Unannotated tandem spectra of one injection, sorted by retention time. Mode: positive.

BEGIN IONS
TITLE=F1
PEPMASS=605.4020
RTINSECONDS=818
95.0844 100
109.0999 80
265.2491 79
121.0992 46
97.1000 46
123.1151 43
111.1155 42
135.1151 41
563.2148 34
267.2643 26
247.2385 25
149.1304 19
137.1301 17
93.0680 15
549.1684 15
151.1463 13
249.2551 13
509.2685 11
153.1256 11
263.0378 9
562.2310 9
163.1468 9
118.0844 8
316.2075 8
547.2303 7
125.1303 7
97.0629 7
379.0237 7
107.0829 7
95.0370 7
525.2136 7
432.2295 7
181.8851 7
384.8102 6
165.1600 6
456.7876 6
END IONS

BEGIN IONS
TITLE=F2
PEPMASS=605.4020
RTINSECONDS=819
547.3318 100
546.3664 21
265.2544 11
549.1545 8
587.3465 6
562.2855 5
267.2974 5
509.2634 4
END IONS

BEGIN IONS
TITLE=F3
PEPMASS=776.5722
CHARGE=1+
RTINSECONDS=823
591.5671 100
759.6605 14
732.4448 9
758.5723 8
635.6180 5
719.5321 5
END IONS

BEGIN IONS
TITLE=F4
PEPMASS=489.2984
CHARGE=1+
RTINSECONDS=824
377.1731 100
376.1707 67
433.2349 17
375.1621 16
321.1106 15
320.1080 14
319.1057 4
END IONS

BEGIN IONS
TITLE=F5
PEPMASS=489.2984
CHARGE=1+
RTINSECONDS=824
433.2360 100
432.3118 29
377.1562 11
376.2291 6
END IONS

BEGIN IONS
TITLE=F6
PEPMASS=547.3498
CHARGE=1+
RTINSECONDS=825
487.3309 100
538.6104 30
529.3640 20
488.2877 15
530.3875 9
531.2301 4
END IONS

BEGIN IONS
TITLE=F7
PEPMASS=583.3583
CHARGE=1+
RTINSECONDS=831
525.2502 100
565.3469 11
566.2805 5
487.6533 5
523.2496 4
END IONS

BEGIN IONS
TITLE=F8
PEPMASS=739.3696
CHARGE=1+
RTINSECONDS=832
545.4269 100
721.0632 40
679.3556 32
722.6464 26
641.8383 22
730.6508 20
253.1534 15
695.3467 14
703.4567 14
194.9145 13
544.6411 13
394.3753 13
364.1546 12
663.3900 12
681.7003 12
696.5614 12
706.5632 11
640.9012 11
415.2812 11
531.2577 9
539.4182 9
509.3629 8
391.2761 8
653.3859 8
553.5763 8
252.1451 8
486.9916 8
569.7805 8
697.2003 7
683.0865 7
575.3190 7
377.2815 7
599.4734 6
376.0190 6
548.2783 6
455.1625 6
END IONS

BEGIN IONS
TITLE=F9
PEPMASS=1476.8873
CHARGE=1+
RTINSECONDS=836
1391.7510 100
1365.1666 97
1413.6663 71
1384.5833 67
872.3793 56
1336.4978 46
991.3202 41
1051.9169 27
1458.9224 27
1443.3684 24
610.7585 20
459.4272 16
1110.8074 15
853.6390 15
1269.0106 15
1417.3420 14
1280.1699 12
1107.2129 11
END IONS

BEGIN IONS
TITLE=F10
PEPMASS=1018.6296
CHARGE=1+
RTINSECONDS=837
532.2405 100
531.2399 66
1018.6328 12
931.5908 6
END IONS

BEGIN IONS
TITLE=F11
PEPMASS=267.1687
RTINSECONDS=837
98.9830 100
224.9758 20
155.0446 8
END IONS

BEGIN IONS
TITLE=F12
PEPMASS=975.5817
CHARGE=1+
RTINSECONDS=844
376.1706 100
375.1667 98
432.2317 43
377.1734 36
431.2283 31
433.2347 19
319.1057 12
320.1096 9
488.2928 7
END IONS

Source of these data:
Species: Homo sapiens
Instrument: LTQ Orbitrap Velos
Sample: material: cultured lung cells, lipid extract; method: lipidomics LC-MS/MS, positive mode, C18 column, LTQ Orbitrap Velos; strain: Calu-3; time: 7 h; extract: MPLEx chloroform/methanol, organic phase (lipids); treatment: mock infection
Project: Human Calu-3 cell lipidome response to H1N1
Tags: omics, lipidomics, H7N9
